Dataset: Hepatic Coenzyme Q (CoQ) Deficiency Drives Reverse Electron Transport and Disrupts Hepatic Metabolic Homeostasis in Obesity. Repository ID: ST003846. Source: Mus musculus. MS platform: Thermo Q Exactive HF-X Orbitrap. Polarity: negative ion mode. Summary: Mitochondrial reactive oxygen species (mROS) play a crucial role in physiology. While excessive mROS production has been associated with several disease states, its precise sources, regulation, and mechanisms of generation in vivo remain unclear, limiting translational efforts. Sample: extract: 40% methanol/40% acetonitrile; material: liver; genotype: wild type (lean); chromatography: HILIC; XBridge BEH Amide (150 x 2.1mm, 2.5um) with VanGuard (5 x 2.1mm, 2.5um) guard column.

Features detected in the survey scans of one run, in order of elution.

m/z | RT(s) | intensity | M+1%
182.922 | 312 | 8.9e4 | -
236.971 | 312 | 6.5e4 | -
141.048 | 312 | 6.1e4 | -
176.817 | 312 | 6.0e4 | -
119.976 | 312 | 4.3e4 | -
202.026 | 312 | 3.9e4 | -
217.062 | 312 | 3.3e4 | -
184.919 | 312 | 3.2e4 | -
403.992 | 312 | 2.5e4 | -
133.014 | 312 | 2.2e4 | -
164.929 | 312 | 1.8e4 | -
264.073 | 313 | 3.1e4 | -
374.992 | 314 | 1.3e5 | 11
140.986 | 314 | 5.6e4 | -
142.999 | 314 | 5.1e4 | -
254.961 | 314 | 2.6e4 | -
96.970 | 314 | 1.9e4 | -
76.970 | 315 | 1.4e5 | -
173.958 | 315 | 9.0e4 | 15
232.979 | 315 | 6.8e4 | -
262.070 | 315 | 6.1e4 | -
140.987 | 315 | 5.3e4 | -
245.043 | 315 | 4.1e4 | -
173.009 | 315 | 2.8e4 | -
158.119 | 315 | 2.8e4 | -
140.956 | 315 | 2.4e4 | -
344.133 | 315 | 2.2e4 | -
254.015 | 315 | 2.1e4 | -
173.057 | 317 | 1.0e5 | -
181.010 | 317 | 9.8e4 | -
143.916 | 317 | 5.7e4 | -
99.926 | 317 | 3.4e4 | -
338.056 | 317 | 2.0e4 | -
228.993 | 317 | 2.0e4 | -
175.996 | 317 | 1.8e4 | -
100.986 | 317 | 1.8e4 | -
234.762 | 318 | 2.0e5 | -
230.766 | 318 | 2.0e5 | -
99.006 | 318 | 1.9e5 | -
380.987 | 318 | 1.7e4 | -
338.999 | 319 | 8.3e4 | 9
146.082 | 319 | 6.6e4 | -
232.925 | 319 | 4.2e4 | -
195.906 | 319 | 4.0e4 | -
404.971 | 319 | 3.8e4 | -
196.902 | 319 | 3.5e4 | -
332.982 | 319 | 2.8e4 | -
146.966 | 319 | 2.7e4 | -
422.997 | 319 | 2.6e4 | -
180.813 | 319 | 2.5e4 | -
414.985 | 319 | 2.3e4 | -
192.912 | 319 | 1.9e4 | -
178.816 | 321 | 8.2e4 | -
421.002 | 321 | 4.5e4 | -
322.967 | 321 | 3.9e4 | -
286.974 | 321 | 3.5e4 | -
270.943 | 321 | 3.1e4 | -
184.059 | 321 | 2.9e4 | -
141.078 | 321 | 2.8e4 | -
99.972 | 321 | 2.7e4 | -
240.964 | 321 | 2.4e4 | -
362.960 | 321 | 2.1e4 | -
486.973 | 321 | 1.9e4 | -
234.921 | 321 | 1.9e4 | -
498.983 | 321 | 1.9e4 | -
238.912 | 321 | 1.8e4 | -
105.019 | 322 | 1.4e5 | -
139.051 | 322 | 7.7e4 | -
128.072 | 322 | 7.4e4 | -
102.056 | 322 | 6.7e4 | -
382.013 | 322 | 2.3e4 | -
180.942 | 322 | 1.9e4 | -
236.950 | 323 | 5.4e4 | -
360.130 | 323 | 2.9e4 | -
238.093 | 323 | 2.2e4 | -
274.061 | 325 | 1.1e5 | -
137.918 | 325 | 9.5e4 | -
356.064 | 325 | 4.8e4 | -
280.078 | 325 | 4.7e4 | -
159.887 | 325 | 4.6e4 | -
139.916 | 325 | 4.1e4 | -
163.061 | 325 | 2.8e4 | -
139.915 | 325 | 1.9e4 | -
213.970 | 326 | 8.1e4 | 22
120.038 | 326 | 7.2e4 | -
302.903 | 326 | 3.1e4 | -
304.901 | 326 | 2.7e4 | -
514.673 | 327 | 1.8e5 | 47
181.072 | 327 | 1.7e5 | -
293.971 | 327 | 1.3e5 | -
102.028 | 327 | 1.2e5 | -
367.136 | 327 | 1.1e5 | -
295.969 | 327 | 7.7e4 | -
145.062 | 327 | 3.9e4 | -
103.029 | 327 | 2.7e4 | -
283.068 | 327 | 2.2e4 | -
201.113 | 327 | 1.8e4 | -
156.997 | 329 | 1.6e5 | -
103.040 | 329 | 7.5e4 | -
105.955 | 329 | 6.8e4 | -
411.109 | 329 | 4.0e4 | -
125.072 | 329 | 3.5e4 | -
117.056 | 329 | 3.1e4 | -
312.731 | 329 | 2.4e4 | -
160.977 | 329 | 1.9e4 | -
283.029 | 329 | 1.8e4 | -
84.009 | 330 | 1.5e5 | -
513.665 | 330 | 1.3e5 | -
501.665 | 330 | 1.2e5 | -
179.100 | 330 | 1.1e5 | -
254.943 | 330 | 6.7e4 | -
217.061 | 330 | 4.3e4 | -
114.902 | 330 | 4.2e4 | -
175.073 | 330 | 4.1e4 | -
132.896 | 330 | 3.2e4 | -
204.968 | 330 | 2.2e4 | -
225.796 | 331 | 2.1e5 | -
234.976 | 331 | 1.7e5 | -
114.920 | 331 | 1.5e5 | -
252.945 | 331 | 1.2e5 | -
304.071 | 331 | 9.0e4 | -
419.048 | 331 | 8.8e4 | -
195.051 | 331 | 8.2e4 | -
141.048 | 331 | 6.4e4 | -
111.009 | 331 | 6.2e4 | -
287.052 | 331 | 5.7e4 | -
225.062 | 331 | 5.4e4 | -
202.988 | 331 | 5.4e4 | -
99.045 | 331 | 4.5e4 | -
284.268 | 331 | 4.0e4 | -
173.082 | 331 | 3.8e4 | -
128.917 | 331 | 3.6e4 | -
235.020 | 331 | 3.4e4 | -
98.973 | 331 | 2.9e4 | -
126.905 | 331 | 2.7e4 | -
280.950 | 331 | 2.7e4 | -
116.900 | 331 | 2.4e4 | -
219.999 | 331 | 1.9e4 | -
81.035 | 331 | 1.7e4 | -
191.020 | 332 | 2.0e5 | -
72.993 | 332 | 1.8e5 | -
103.957 | 332 | 1.8e5 | -
129.019 | 332 | 1.8e5 | -
261.059 | 332 | 1.7e5 | -
153.017 | 332 | 1.7e5 | -
83.014 | 332 | 1.6e5 | -
269.088 | 332 | 1.4e5 | -
115.040 | 332 | 1.4e5 | -
235.974 | 332 | 1.4e5 | -
99.009 | 332 | 1.3e5 | -
147.030 | 332 | 1.2e5 | -
337.045 | 332 | 1.0e5 | -
278.952 | 332 | 1.0e5 | -
229.003 | 332 | 9.4e4 | -
127.001 | 332 | 9.1e4 | -
221.067 | 332 | 8.4e4 | -
97.030 | 332 | 8.1e4 | -
300.999 | 332 | 7.4e4 | -
145.051 | 332 | 7.3e4 | -
116.918 | 332 | 7.3e4 | -
387.026 | 332 | 7.2e4 | -
239.970 | 332 | 7.0e4 | -
547.168 | 332 | 6.8e4 | -
227.794 | 332 | 5.5e4 | -
320.988 | 332 | 5.5e4 | -
165.019 | 332 | 5.4e4 | -
128.035 | 332 | 5.1e4 | -
293.176 | 332 | 5.0e4 | -
424.032 | 332 | 4.9e4 | -
203.835 | 332 | 4.5e4 | -
171.028 | 332 | 4.2e4 | -
133.014 | 332 | 4.2e4 | -
129.056 | 332 | 4.2e4 | -
140.925 | 332 | 4.1e4 | -
112.017 | 332 | 4.0e4 | -
141.109 | 332 | 3.8e4 | -
98.907 | 332 | 3.5e4 | -
441.031 | 332 | 3.4e4 | -
410.987 | 332 | 3.3e4 | -
159.066 | 332 | 3.1e4 | -
224.993 | 332 | 3.0e4 | -
302.998 | 332 | 3.0e4 | -
117.019 | 332 | 3.0e4 | -
205.053 | 332 | 2.9e4 | -
186.923 | 332 | 2.9e4 | -
177.041 | 332 | 2.6e4 | -
129.889 | 332 | 2.5e4 | -
281.070 | 332 | 2.5e4 | -
206.031 | 332 | 2.4e4 | -
261.979 | 332 | 2.4e4 | -
241.217 | 332 | 2.3e4 | -
259.029 | 332 | 2.2e4 | -
244.807 | 332 | 1.9e4 | -
305.023 | 334 | 2.0e5 | -
500.657 | 334 | 1.2e5 | -
315.093 | 334 | 1.1e5 | -
75.009 | 334 | 9.2e4 | -
165.041 | 334 | 8.4e4 | -
201.038 | 334 | 8.2e4 | -
221.012 | 334 | 5.2e4 | -
187.098 | 334 | 5.1e4 | -
441.122 | 334 | 5.0e4 | -
495.034 | 334 | 4.6e4 | -
277.024 | 334 | 4.3e4 | -
253.057 | 334 | 4.1e4 | -
107.035 | 334 | 3.7e4 | -
469.028 | 334 | 3.7e4 | -
281.249 | 334 | 3.7e4 | -
473.239 | 334 | 3.6e4 | -
188.972 | 334 | 3.4e4 | -
308.099 | 334 | 3.3e4 | -
247.014 | 334 | 3.2e4 | -
402.991 | 334 | 3.1e4 | -
343.062 | 334 | 3.1e4 | -
421.041 | 334 | 2.9e4 | -
243.049 | 334 | 2.8e4 | -
205.833 | 334 | 2.8e4 | -
166.984 | 334 | 2.6e4 | -
241.019 | 334 | 2.2e4 | -
88.040 | 335 | 1.2e5 | -
131.046 | 335 | 1.1e5 | -
501.051 | 335 | 6.6e4 | -
236.759 | 335 | 6.5e4 | -
157.087 | 335 | 3.3e4 | -
131.071 | 335 | 1.8e4 | -
294.120 | 336 | 1.5e5 | -
216.099 | 336 | 4.4e4 | -
134.894 | 336 | 3.3e4 | -
138.965 | 336 | 2.9e4 | -
140.956 | 338 | 2.2e4 | -
487.650 | 338 | 1.8e4 | -
272.045 | 339 | 6.9e4 | -
354.049 | 339 | 5.6e4 | -
278.062 | 339 | 3.8e4 | -
436.052 | 339 | 2.6e4 | -
173.057 | 340 | 1.5e5 | -
154.049 | 340 | 1.8e4 | -
98.007 | 341 | 1.9e5 | -
174.954 | 341 | 1.2e5 | -
83.025 | 341 | 7.5e4 | -
78.966 | 341 | 7.0e4 | -
158.939 | 341 | 6.3e4 | -
310.085 | 341 | 5.2e4 | -
272.993 | 341 | 4.3e4 | -
169.008 | 341 | 4.0e4 | -
126.905 | 341 | 4.0e4 | -
226.997 | 341 | 3.5e4 | -
251.011 | 341 | 3.4e4 | -
486.642 | 341 | 3.3e4 | -
190.990 | 341 | 2.7e4 | -
386.071 | 341 | 2.6e4 | -
175.996 | 341 | 2.4e4 | -
468.074 | 341 | 1.9e4 | -
76.970 | 343 | 1.3e5 | -
114.936 | 343 | 7.6e4 | -
95.980 | 343 | 3.4e4 | -
208.935 | 343 | 3.0e4 | -
116.935 | 343 | 3.0e4 | -
234.921 | 343 | 2.7e4 | -
154.948 | 344 | 1.7e5 | -
173.958 | 344 | 7.0e4 | -
232.979 | 344 | 5.6e4 | -
492.642 | 344 | 5.0e4 | 48
176.949 | 346 | 1.8e5 | -
117.929 | 346 | 8.8e4 | -
204.971 | 346 | 8.3e4 | -
196.994 | 346 | 7.7e4 | -
232.925 | 346 | 5.0e4 | -
196.902 | 346 | 4.6e4 | -
236.916 | 346 | 4.4e4 | -
114.934 | 346 | 3.3e4 | -
362.960 | 346 | 3.1e4 | -
254.961 | 346 | 2.5e4 | -
214.833 | 346 | 2.2e4 | -
212.835 | 346 | 2.1e4 | -
280.957 | 346 | 2.1e4 | -
146.966 | 346 | 2.0e4 | -
162.960 | 346 | 2.0e4 | -
118.970 | 346 | 2.0e4 | -
118.927 | 346 | 1.9e4 | -
274.879 | 346 | 1.9e4 | -
175.953 | 346 | 1.9e4 | -
381.009 | 347 | 2.0e5 | -
256.996 | 347 | 1.4e5 | -
246.981 | 347 | 1.3e5 | -
181.010 | 347 | 1.1e5 | -
338.999 | 347 | 9.3e4 | -
463.012 | 347 | 6.6e4 | -
421.002 | 347 | 6.1e4 | -
158.993 | 347 | 6.0e4 | -
328.984 | 347 | 6.0e4 | -
195.906 | 347 | 5.8e4 | -
263.013 | 347 | 5.6e4 | -
99.972 | 347 | 5.4e4 | -
286.974 | 347 | 5.2e4 | -
404.971 | 347 | 5.1e4 | -
322.968 | 347 | 5.1e4 | -
236.953 | 347 | 5.1e4 | -
345.016 | 347 | 5.0e4 | -
456.995 | 347 | 4.6e4 | -
408.091 | 347 | 4.6e4 | -
270.943 | 347 | 4.2e4 | -
176.984 | 347 | 4.2e4 | -
100.969 | 347 | 3.5e4 | -
486.974 | 347 | 3.3e4 | -
272.883 | 347 | 3.1e4 | -
240.964 | 347 | 2.7e4 | -
368.977 | 347 | 2.7e4 | -
332.982 | 347 | 2.7e4 | -
100.986 | 347 | 2.7e4 | -
238.912 | 347 | 2.6e4 | -
444.963 | 347 | 2.3e4 | -
414.985 | 347 | 2.2e4 | -
416.981 | 347 | 2.1e4 | -
346.929 | 347 | 2.1e4 | -
428.932 | 347 | 2.0e4 | -
177.949 | 347 | 1.9e4 | -
276.875 | 347 | 1.9e4 | -
498.984 | 347 | 1.8e4 | -
155.874 | 348 | 1.7e5 | -
247.843 | 348 | 1.3e5 | -
245.845 | 348 | 1.2e5 | -
112.923 | 348 | 1.1e5 | -
178.945 | 348 | 1.1e5 | -
178.816 | 348 | 6.2e4 | -
158.911 | 348 | 5.9e4 | -
157.873 | 348 | 5.0e4 | -
180.924 | 348 | 4.8e4 | -
271.888 | 348 | 4.6e4 | -
269.890 | 348 | 4.5e4 | -
176.818 | 348 | 4.5e4 | -
249.841 | 348 | 3.8e4 | -
160.908 | 348 | 3.3e4 | -
114.920 | 348 | 3.3e4 | -
159.869 | 348 | 2.0e4 | -
262.955 | 350 | 4.6e4 | -
142.996 | 350 | 4.6e4 | -
114.921 | 350 | 4.3e4 | -
103.957 | 351 | 1.3e5 | -
396.983 | 351 | 9.1e4 | -
376.906 | 351 | 5.0e4 | -
485.634 | 351 | 4.1e4 | 41
123.020 | 351 | 1.7e4 | -
140.029 | 352 | 1.8e5 | -
124.010 | 352 | 1.7e5 | -
102.056 | 352 | 1.5e5 | -
320.997 | 352 | 1.4e5 | -
243.092 | 352 | 1.4e5 | -
184.019 | 352 | 1.3e5 | -
418.974 | 352 | 1.3e5 | -
140.005 | 352 | 4.5e4 | -
142.975 | 354 | 1.9e5 | -
114.980 | 354 | 9.7e4 | -
200.033 | 354 | 9.6e4 | -
392.937 | 354 | 8.5e4 | -
392.880 | 354 | 7.8e4 | -
341.069 | 354 | 7.1e4 | -
354.924 | 354 | 5.0e4 | -
158.952 | 354 | 4.2e4 | -
768.816 | 354 | 4.2e4 | -
281.996 | 354 | 4.0e4 | -
468.924 | 354 | 3.1e4 | -
299.002 | 354 | 3.0e4 | -
394.878 | 354 | 2.4e4 | -
192.957 | 354 | 2.2e4 | -
492.912 | 354 | 2.2e4 | -
632.882 | 354 | 2.1e4 | -
332.953 | 354 | 1.9e4 | -
356.941 | 355 | 1.8e5 | -
550.879 | 355 | 1.7e5 | -
454.918 | 355 | 1.7e5 | -
552.894 | 355 | 1.6e5 | -
452.902 | 355 | 1.5e5 | -
158.970 | 355 | 1.5e5 | -
608.911 | 355 | 1.3e5 | -
784.790 | 355 | 1.2e5 | -
648.855 | 355 | 1.1e5 | -
588.834 | 355 | 1.0e5 | -
728.880 | 355 | 1.0e5 | -
688.811 | 355 | 1.0e5 | -
171.007 | 355 | 9.8e4 | -
508.886 | 355 | 9.6e4 | -
882.767 | 355 | 9.5e4 | -
786.788 | 355 | 9.2e4 | -
604.865 | 355 | 8.6e4 | -
160.993 | 355 | 8.5e4 | -
632.900 | 355 | 8.4e4 | -
706.889 | 355 | 6.9e4 | -
212.957 | 355 | 6.5e4 | -
157.479 | 355 | 6.3e4 | -
552.876 | 355 | 6.2e4 | -
490.857 | 355 | 6.2e4 | -
156.505 | 355 | 5.8e4 | -
97.977 | 355 | 5.3e4 | -
606.863 | 355 | 5.2e4 | -
590.832 | 355 | 4.9e4 | -
454.899 | 355 | 4.7e4 | -
826.857 | 355 | 4.4e4 | -
730.878 | 355 | 4.0e4 | -
338.929 | 355 | 3.4e4 | -
